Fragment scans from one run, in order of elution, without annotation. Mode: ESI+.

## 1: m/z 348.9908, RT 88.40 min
{"peak_list": {"331.382": 100,"267.035": 55,"289.200": 41,"291.215": 25,"179.114": 14,"261.330": 13,"275.285": 13,"332.238": 13,"292.249": 13,"277.280": 12,"313.250": 12,"307.295": 11,"288.002": 10,"233.256": 9,"290.156": 9,"247.133": 7,"187.143": 7,"330.379": 7,"123.095": 6,"166.878": 6,"321.399": 6,"306.206": 6,"183.106": 6,"185.155": 6,"264.212": 5,"109.074": 5,"207.189": 5,"241.198": 5}}

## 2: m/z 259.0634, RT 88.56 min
{"peak_list": {"217.056": 100,"241.195": 75,"156.952": 50,"199.232": 38,"240.285": 32,"201.226": 15,"216.162": 14,"177.104": 12,"198.199": 12,"203.126": 11,"242.184": 10,"215.208": 10,"199.950": 9,"185.206": 8,"223.227": 8,"213.137": 8,"174.068": 7,"231.263": 7,"249.239": 7,"114.939": 6,"183.123": 6,"229.225": 6,"73.098": 4,"159.189": 4,"227.259": 4,"171.192": 4,"87.026": 3,"156.038": 3}}

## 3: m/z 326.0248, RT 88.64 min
{"peak_list": {"266.986": 100,"224.978": 57,"223.994": 27,"267.010": 20,"266.005": 13,"98.984": 12,"249.973": 12,"267.993": 7,"233.035": 4,"163.033": 4,"245.147": 3,"174.992": 2,"197.078": 2,"153.069": 2,"137.056": 2,"141.996": 2,"251.047": 1,"133.085": 1,"104.991": 1,"183.023": 1,"162.996": 1,"215.025": 1,"216.990": 1,"195.099": 1,"253.140": 1,"267.068": 1,"207.975": 1}}

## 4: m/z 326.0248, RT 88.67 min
{"peak_list": {"267.036": 100,"251.029": 31,"309.314": 24,"245.184": 14,"197.077": 11,"310.335": 8,"269.104": 8,"308.294": 6,"183.071": 6,"253.234": 5,"177.100": 5,"195.151": 5,"285.162": 5,"123.090": 5,"283.301": 4,"268.074": 4,"137.162": 4,"181.118": 3,"132.970": 3,"265.242": 3,"243.166": 3,"121.005": 3,"239.162": 3,"241.838": 3,"284.147": 3,"266.119": 3,"281.213": 3,"187.081": 3}}

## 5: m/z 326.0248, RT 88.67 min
{"peak_list": {"266.988": 100,"266.005": 42,"224.978": 34,"223.978": 7,"222.993": 4,"265.004": 3,"248.973": 2}}

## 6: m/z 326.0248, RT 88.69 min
{"peak_list": {"266.064": 100,"308.263": 33,"267.094": 26,"307.255": 25,"265.151": 9,"309.279": 8,"268.223": 6,"269.202": 5,"289.361": 5,"123.077": 5,"193.132": 4,"244.116": 4,"284.150": 4,"298.320": 4,"280.317": 3,"151.115": 3,"281.177": 3,"251.281": 3,"181.101": 3,"291.359": 3,"211.135": 2,"264.261": 2,"279.202": 2,"241.179": 2,"263.267": 2,"252.282": 2,"282.314": 2,"283.260": 2}}

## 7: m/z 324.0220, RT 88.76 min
{"peak_list": {"264.986": 100,"264.003": 46,"222.976": 18,"238.999": 7,"265.085": 1,"179.027": 1}}

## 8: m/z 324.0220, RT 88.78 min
{"peak_list": {"306.290": 100,"264.035": 70,"305.291": 51,"265.102": 46,"307.216": 27,"239.077": 21,"263.172": 20,"266.078": 18,"235.140": 15,"282.303": 15,"180.147": 13,"296.252": 11,"262.321": 9,"261.252": 9,"278.125": 8,"178.995": 8,"260.073": 8,"281.168": 7,"279.223": 7,"283.113": 7,"289.217": 6,"277.238": 6,"239.979": 6,"267.141": 5,"280.228": 5,"191.164": 5,"196.206": 5,"295.206": 5}}

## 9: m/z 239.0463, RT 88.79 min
{"peak_list": {"196.039": 100,"197.040": 50,"179.027": 44,"195.036": 40,"116.968": 40,"138.000": 26,"180.994": 19,"117.971": 18,"162.000": 14,"182.153": 8,"222.185": 3,"196.169": 3,"134.978": 3,"221.202": 3,"180.011": 2,"135.981": 2,"152.990": 2,"138.127": 2,"164.143": 2,"138.983": 1,"152.890": 1,"179.081": 1,"124.112": 1,"196.952": 1,"156.012": 1,"120.973": 1}}

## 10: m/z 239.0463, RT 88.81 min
{"peak_list": {"179.010": 100,"196.042": 93,"197.004": 58,"221.151": 53,"195.043": 36,"222.163": 13,"182.192": 11,"124.081": 8,"133.096": 6,"181.183": 5,"203.051": 4,"177.049": 4,"164.210": 3,"151.080": 3,"123.074": 3,"111.139": 2,"220.217": 2,"211.204": 2,"165.204": 2,"163.061": 2,"137.141": 1,"175.159": 1,"109.054": 1,"140.087": 1,"125.050": 1}}

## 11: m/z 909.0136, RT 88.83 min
{"peak_list": {"850.960": 100,"849.715": 60,"891.737": 18,"625.586": 16,"890.811": 16,"627.687": 16,"823.575": 15,"848.613": 13,"607.747": 13,"635.860": 9,"851.783": 9,"649.674": 8,"803.232": 6,"824.647": 6,"877.805": 6,"605.651": 5,"626.702": 5,"604.545": 5,"827.813": 5,"822.039": 4,"607.083": 4,"623.680": 3,"827.133": 3,"863.251": 3,"864.790": 3,"608.773": 3,"747.369": 3,"804.680": 3}}

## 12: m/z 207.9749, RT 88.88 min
{"peak_list": {"166.078": 100,"191.119": 92,"190.179": 60,"166.950": 43,"179.158": 30,"164.156": 26,"189.181": 24,"165.181": 24,"147.908": 15,"162.203": 15,"98.109": 15,"151.136": 14,"147.192": 12,"140.180": 11,"162.937": 9,"177.170": 9,"180.198": 9,"128.071": 9,"138.156": 6,"121.154": 6,"100.958": 4,"125.040": 4,"125.974": 4,"123.136": 4,"150.062": 4,"172.086": 3}}

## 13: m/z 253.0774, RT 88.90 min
{"peak_list": {"210.990": 100,"235.142": 72,"192.941": 43,"236.124": 16,"196.122": 15,"217.119": 10,"168.850": 9,"195.075": 9,"138.091": 7,"178.174": 6,"225.199": 4,"179.063": 4,"210.116": 4,"207.135": 4,"137.070": 4,"123.109": 4,"139.053": 3,"177.037": 3,"197.143": 3,"194.089": 3,"155.088": 3,"151.011": 2,"111.127": 2,"149.121": 2,"147.130": 2,"212.027": 2,"114.983": 2,"121.094": 2}}

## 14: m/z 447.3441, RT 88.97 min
{"peak_list": {"289.083": 100,"141.060": 90,"307.182": 39,"85.063": 27,"99.062": 23,"148.990": 9,"429.457": 7,"431.238": 4,"387.238": 3,"389.197": 2,"83.031": 2,"430.303": 2,"403.369": 1,"167.038": 1,"286.948": 1,"405.319": 1,"365.210": 1,"428.784": 1}}

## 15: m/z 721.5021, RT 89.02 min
{"peak_list": {"703.444": 100,"661.549": 55,"663.498": 33,"636.324": 23,"597.455": 19,"639.010": 19,"637.241": 16,"704.492": 16,"639.927": 15,"664.293": 14,"184.045": 14,"662.743": 14,"705.388": 14,"685.507": 12,"686.554": 11,"683.522": 10,"677.527": 9,"575.600": 8,"537.648": 8,"660.501": 8,"580.191": 8,"617.690": 7,"485.275": 7,"645.537": 7,"621.507": 7,"675.709": 7,"379.354": 7,"673.445": 6}}

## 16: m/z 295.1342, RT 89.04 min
{"peak_list": {"179.027": 100,"207.098": 65,"237.057": 52,"138.000": 50,"277.205": 44,"213.010": 40,"277.142": 40,"178.972": 39,"237.108": 37,"95.084": 34,"207.964": 26,"221.115": 26,"235.131": 26,"149.131": 24,"123.081": 22,"149.094": 21,"184.811": 21,"161.179": 19,"236.075": 18,"115.905": 17,"205.969": 16}}

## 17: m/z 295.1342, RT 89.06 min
{"peak_list": {"277.186": 100,"237.118": 32,"235.249": 28,"179.001": 18,"278.149": 16,"276.263": 14,"259.274": 10,"207.130": 9,"253.155": 9,"177.083": 9,"181.177": 7,"221.212": 6,"239.184": 6,"249.299": 6,"123.061": 6,"149.081": 6,"193.192": 5,"225.256": 3,"223.140": 3,"234.295": 3,"211.112": 3,"137.084": 3,"252.204": 3,"183.096": 3,"233.172": 3,"213.130": 3,"238.215": 3,"267.164": 3}}

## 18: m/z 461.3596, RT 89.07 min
{"peak_list": {"149.023": 100,"222.976": 16,"195.099": 10,"109.100": 8,"340.296": 7,"190.071": 7,"176.092": 6,"128.042": 6,"150.055": 6,"443.420": 6,"92.067": 5,"280.136": 5}}

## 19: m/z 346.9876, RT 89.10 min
{"peak_list": {"104.992": 100,"286.979": 53,"329.159": 22,"136.065": 19,"239.073": 18,"177.012": 18,"98.941": 14}}

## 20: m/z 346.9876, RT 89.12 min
{"peak_list": {"329.258": 100,"287.156": 43,"264.947": 27,"289.128": 24,"330.210": 19,"311.334": 18,"186.994": 18,"262.103": 17,"303.193": 13,"161.044": 12,"285.164": 12,"305.151": 12,"263.055": 12,"183.059": 11,"328.297": 11,"121.074": 11,"249.307": 11,"301.271": 11,"177.202": 10,"259.147": 9,"209.089": 9,"283.279": 9,"273.011": 8,"300.297": 8,"178.222": 7,"173.203": 6,"203.117": 6,"207.112": 6}}

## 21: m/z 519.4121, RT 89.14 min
{"peak_list": {"501.464": 100,"459.334": 38,"502.435": 34,"437.174": 21,"461.238": 19,"434.110": 14,"445.422": 12,"435.167": 11,"460.133": 10,"483.449": 10,"510.430": 10,"476.905": 9,"438.136": 9,"457.493": 8,"393.452": 7,"487.132": 6,"235.174": 6,"237.232": 6,"475.516": 6,"473.492": 6,"490.450": 6,"179.165": 5,"431.349": 5,"462.028": 5,"329.321": 5,"253.120": 5,"355.112": 4,"403.277": 4}}

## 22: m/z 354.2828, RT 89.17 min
{"peak_list": {"102.988": 100,"175.022": 49,"337.356": 35,"336.276": 22,"294.058": 7,"295.199": 4,"269.082": 4,"273.213": 3,"292.311": 3,"267.163": 3,"319.299": 3,"296.167": 3,"281.194": 2,"271.977": 2,"181.045": 2,"182.144": 2,"270.023": 2,"222.138": 1,"221.211": 1,"310.186": 1,"178.167": 1,"175.813": 1,"244.223": 1,"119.061": 1,"282.328": 1,"308.342": 1,"238.137": 1,"318.322": 1}}

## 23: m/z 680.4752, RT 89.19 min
{"peak_list": {"662.440": 100,"663.506": 68,"620.420": 58,"624.582": 37,"621.404": 36,"595.329": 33,"622.651": 21,"596.185": 20,"644.885": 20,"623.479": 18,"598.411": 18,"606.584": 14,"599.173": 12,"603.403": 12,"592.541": 9,"451.284": 9,"513.210": 9,"515.363": 9,"495.451": 8,"522.655": 8,"672.238": 8,"575.226": 7,"645.598": 7,"417.337": 6,"626.574": 6,"605.647": 6,"481.680": 6,"550.497": 6}}

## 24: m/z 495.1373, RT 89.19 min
{"peak_list": {"259.064": 100,"439.201": 35,"383.140": 10}}

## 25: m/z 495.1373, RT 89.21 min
{"peak_list": {"259.046": 100,"439.261": 64,"477.397": 17,"435.291": 9,"413.255": 7,"476.499": 5,"383.287": 4,"421.459": 3,"478.397": 3,"436.287": 3,"437.254": 3,"410.476": 2,"433.447": 2,"407.334": 2,"451.505": 2,"363.248": 2,"453.422": 1,"223.268": 1,"323.113": 1,"235.201": 1,"295.230": 1,"460.527": 1,"309.290": 1,"440.493": 1,"452.356": 1,"337.391": 1,"432.449": 1}}

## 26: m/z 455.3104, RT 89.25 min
{"peak_list": {"437.381": 100,"395.397": 49,"373.120": 47,"397.371": 36,"315.186": 34,"329.259": 29,"370.236": 26,"325.230": 25,"381.231": 24,"371.158": 23,"367.318": 21,"438.336": 18,"323.193": 15,"359.120": 14,"436.497": 14,"419.466": 13,"281.146": 13,"209.122": 12,"267.216": 12,"411.280": 12,"307.180": 11,"369.345": 11,"399.337": 11,"269.147": 10,"396.303": 10,"301.227": 10,"353.272": 10,"309.215": 9}}

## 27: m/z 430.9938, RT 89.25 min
{"peak_list": {"98.984": 100,"311.293": 74,"104.992": 48,"208.953": 25,"312.297": 14,"210.950": 7,"343.014": 5,"184.986": 3,"361.025": 3,"247.755": 3,"386.712": 2,"386.696": 2}}

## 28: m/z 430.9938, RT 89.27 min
{"peak_list": {"311.295": 100,"320.909": 77,"413.295": 73,"349.062": 45,"319.065": 40,"312.338": 29,"237.018": 23,"371.312": 15,"373.157": 15,"104.967": 14,"211.063": 13,"412.387": 13,"343.121": 12,"208.928": 12,"346.189": 8,"388.849": 7,"342.225": 7,"395.279": 7,"269.118": 6,"422.337": 6,"385.392": 6,"245.120": 6,"414.317": 5,"387.171": 5,"372.176": 5,"347.349": 5,"353.383": 4,"374.345": 4}}

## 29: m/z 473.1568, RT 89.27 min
{"peak_list": {"417.217": 100,"195.035": 88,"237.082": 53,"361.155": 34,"103.075": 13,"116.968": 12,"104.991": 8,"296.939": 7,"107.967": 5,"419.137": 5,"205.112": 5,"226.984": 5,"257.731": 4,"396.732": 4}}

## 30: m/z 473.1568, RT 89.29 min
{"peak_list": {"237.032": 100,"417.274": 66,"455.370": 31,"413.385": 14,"415.326": 8,"454.393": 8,"391.149": 7,"456.295": 7,"388.016": 6,"195.018": 5,"437.392": 5,"385.340": 4,"428.986": 3,"389.134": 3,"313.325": 3,"392.067": 3,"399.317": 3,"333.121": 3,"416.249": 3,"369.830": 3,"414.444": 2,"412.713": 2,"291.084": 2,"289.180": 2,"193.060": 2,"386.811": 2,"103.039": 2,"314.974": 2}}

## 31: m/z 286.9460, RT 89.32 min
{"peak_list": {"104.992": 100,"177.067": 24,"205.045": 5,"98.983": 2,"224.963": 2,"280.239": 2,"252.727": 1,"147.117": 1,"96.880": 1,"153.090": 1}}

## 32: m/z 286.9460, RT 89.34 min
{"peak_list": {"104.929": 100,"269.246": 43,"228.849": 21,"227.137": 16,"205.145": 14,"270.238": 13,"243.238": 10,"245.094": 9,"242.271": 6,"189.028": 5,"226.278": 5,"173.153": 4,"244.077": 4,"268.295": 4,"251.302": 4,"201.167": 4,"225.150": 4,"252.305": 3,"138.097": 3,"171.214": 3,"215.238": 3,"155.083": 3,"166.108": 3,"135.167": 2,"163.143": 2,"183.165": 2,"231.185": 2,"169.086": 2}}

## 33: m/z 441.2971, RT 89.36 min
{"peak_list": {"423.428": 100,"381.375": 70,"315.157": 36,"367.348": 34,"359.220": 32,"383.273": 29,"424.342": 27,"309.271": 26,"353.236": 21,"405.460": 17,"259.159": 16,"251.154": 15,"269.182": 14,"129.006": 14,"323.185": 14,"311.183": 13,"293.230": 13,"380.732": 13,"399.319": 12,"385.312": 12,"357.161": 12,"363.197": 10,"327.349": 10,"397.323": 10,"235.158": 9,"223.200": 8,"239.285": 8,"364.738": 8}}

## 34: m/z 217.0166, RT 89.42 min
{"peak_list": {"157.005": 100,"199.073": 52,"173.085": 34,"155.068": 27,"175.046": 20,"157.940": 7,"181.014": 6,"115.016": 6,"159.083": 5,"114.106": 4,"111.028": 4,"59.039": 4,"199.930": 3,"183.211": 3,"147.036": 3,"197.966": 3,"174.039": 2,"135.089": 2,"175.982": 2,"161.110": 2,"189.113": 2,"121.055": 2,"128.998": 2,"123.024": 2,"107.125": 1,"162.988": 1,"94.000": 1,"95.095": 1}}

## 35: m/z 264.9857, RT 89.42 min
{"peak_list": {"222.976": 100,"264.986": 78,"223.978": 27,"221.992": 7,"247.241": 5,"224.978": 4,"97.101": 2,"247.972": 2,"95.085": 2,"109.101": 2,"135.117": 1,"241.986": 1,"121.101": 1,"111.116": 1,"149.132": 1,"111.080": 1,"151.148": 1,"251.982": 1,"205.973": 1}}

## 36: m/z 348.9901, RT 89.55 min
{"peak_list": {"331.259": 100,"289.158": 47,"266.993": 25,"291.074": 23,"330.256": 21,"186.962": 18,"261.241": 16,"332.223": 15,"275.170": 13,"340.398": 12,"313.232": 11,"307.035": 10,"287.134": 9,"195.126": 9,"305.174": 8,"320.374": 7,"221.056": 6,"219.093": 6,"271.141": 6,"177.077": 6,"123.046": 6,"303.282": 6,"247.102": 5,"209.043": 5,"137.046": 5,"148.955": 5,"306.232": 4,"279.187": 4}}

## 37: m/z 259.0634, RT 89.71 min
{"peak_list": {"217.129": 100,"241.195": 28,"156.941": 27,"199.143": 23,"240.068": 23,"216.169": 15,"215.234": 13,"201.057": 13,"185.093": 12,"177.121": 10,"203.197": 8,"198.110": 7,"199.982": 5,"189.196": 5,"242.194": 5,"180.190": 4,"163.126": 4,"223.282": 4,"184.208": 3,"176.079": 3,"169.135": 3,"174.106": 3,"205.213": 3,"227.170": 3,"171.134": 3,"175.043": 3,"145.091": 2,"104.951": 2}}

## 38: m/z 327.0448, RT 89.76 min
{"peak_list": {"266.986": 100,"224.978": 29,"267.009": 24,"223.994": 18,"266.005": 17,"98.984": 10,"249.973": 10,"267.992": 7,"163.034": 4,"174.992": 3,"183.022": 2,"162.997": 2,"245.149": 2,"197.078": 2,"153.070": 2,"133.086": 2,"137.056": 1,"267.962": 1,"253.140": 1,"123.042": 1,"264.003": 1,"164.079": 1,"207.973": 1,"216.988": 1,"266.926": 1}}

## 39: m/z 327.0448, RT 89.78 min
{"peak_list": {"267.004": 100,"251.041": 30,"309.302": 27,"245.113": 15,"197.089": 10,"269.158": 9,"310.321": 7,"308.265": 7,"253.160": 7,"268.103": 6,"291.268": 4,"285.200": 4,"239.207": 4,"177.113": 4,"133.056": 4,"181.154": 4,"183.141": 3,"137.076": 3,"265.260": 3,"221.176": 3,"281.307": 3,"123.086": 3,"174.967": 3,"263.861": 3,"193.199": 2,"242.127": 2,"260.213": 2,"155.120": 2}}

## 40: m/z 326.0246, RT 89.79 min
{"peak_list": {"266.988": 100,"266.005": 40,"224.978": 32,"223.978": 8,"222.993": 3,"265.004": 2,"248.972": 2}}

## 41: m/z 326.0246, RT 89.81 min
{"peak_list": {"266.047": 100,"308.381": 26,"267.114": 25,"307.284": 17,"309.340": 13,"265.198": 9,"284.328": 6,"268.293": 6,"238.231": 5,"237.281": 4,"180.900": 4,"193.125": 4,"183.056": 3,"280.276": 3,"138.027": 3,"249.248": 3,"86.112": 2,"122.930": 2,"251.283": 2,"137.123": 2,"113.125": 2,"244.105": 2,"241.125": 2,"209.159": 2,"219.263": 2,"230.117": 2,"167.121": 2,"223.212": 2}}

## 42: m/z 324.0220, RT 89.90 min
{"peak_list": {"306.253": 100,"305.214": 70,"264.166": 68,"265.009": 56,"307.200": 38,"239.080": 24,"266.135": 23,"282.167": 18,"180.058": 17,"288.281": 15,"261.148": 15,"281.345": 12,"249.233": 11,"179.055": 11,"235.130": 9,"287.242": 9,"251.217": 7,"296.249": 7,"225.160": 7,"289.207": 7,"236.241": 6,"267.105": 6,"165.016": 6,"209.137": 6,"181.058": 6,"177.134": 6,"195.152": 5,"279.250": 5}}

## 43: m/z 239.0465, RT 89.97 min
{"peak_list": {"116.968": 100,"196.039": 55,"138.000": 48,"117.971": 39,"197.040": 30,"180.994": 23,"195.036": 22,"162.000": 17,"179.026": 16,"182.153": 12,"138.984": 5,"222.185": 4,"134.978": 4,"125.095": 3,"98.096": 3,"139.968": 3,"196.168": 3,"156.010": 3,"118.974": 3,"163.968": 2,"139.111": 2,"179.078": 2,"120.973": 2,"180.010": 2,"152.989": 2,"164.143": 2,"221.201": 2,"152.890": 2}}

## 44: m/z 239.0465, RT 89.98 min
{"peak_list": {"178.972": 100,"195.989": 87,"196.977": 63,"221.133": 56,"194.953": 30,"182.157": 12,"133.033": 10,"193.126": 9,"222.193": 8,"181.092": 8,"178.135": 6,"164.107": 4,"177.140": 4,"203.183": 3,"138.066": 3,"124.081": 3,"180.070": 3,"220.226": 3,"89.046": 2,"137.076": 2,"109.040": 2,"135.039": 2,"183.087": 2,"111.127": 2,"124.977": 2,"175.206": 2,"153.015": 1,"163.099": 1}}

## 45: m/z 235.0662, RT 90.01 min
{"peak_list": {"193.020": 100,"132.962": 22,"156.999": 19,"114.952": 9,"235.068": 7,"179.106": 5,"175.009": 5,"130.983": 3,"116.967": 3,"188.144": 2,"108.926": 2,"176.024": 2,"128.967": 2,"216.138": 1,"175.147": 1,"217.191": 1,"177.090": 1,"189.164": 1}}

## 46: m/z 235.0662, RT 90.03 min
{"peak_list": {"192.969": 100,"217.138": 37,"175.130": 12,"177.085": 9,"179.119": 8,"189.223": 8,"157.025": 3,"133.114": 3,"138.098": 3,"121.064": 3,"199.178": 3,"109.025": 3,"191.167": 2,"95.121": 2,"123.096": 2,"165.215": 2,"216.077": 2,"161.152": 2,"218.162": 2,"177.979": 2,"193.865": 1,"207.194": 1,"163.208": 1,"125.097": 1,"173.211": 1}}

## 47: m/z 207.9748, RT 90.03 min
{"peak_list": {"207.975": 100,"125.070": 7,"166.086": 4,"190.122": 2,"190.159": 2,"150.009": 1,"151.122": 1,"126.074": 1,"148.076": 1,"191.068": 1,"170.865": 1,"139.070": 1,"137.104": 1,"140.132": 1,"109.073": 1}}

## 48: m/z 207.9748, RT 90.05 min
{"peak_list": {"191.109": 100,"180.150": 97,"165.998": 89,"190.061": 79,"167.086": 67,"151.134": 54,"165.189": 43,"189.180": 38,"147.097": 35,"150.105": 28,"125.105": 26,"163.075": 21,"110.149": 20,"147.972": 19,"138.077": 18,"116.045": 16,"139.079": 15,"164.198": 13,"149.138": 13,"179.222": 12,"192.928": 11,"128.994": 10,"162.095": 10,"173.084": 10,"109.053": 8,"123.086": 8,"111.034": 8,"168.988": 7}}

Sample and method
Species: Homo sapiens
Instrument: LTQ Orbitrap Velos
Treatment: MERS-CoV delta16 mutant infection
Material: Calu-3 2B4 cells
Time: 3 hours
Method: lipidomics, positive mode
Title: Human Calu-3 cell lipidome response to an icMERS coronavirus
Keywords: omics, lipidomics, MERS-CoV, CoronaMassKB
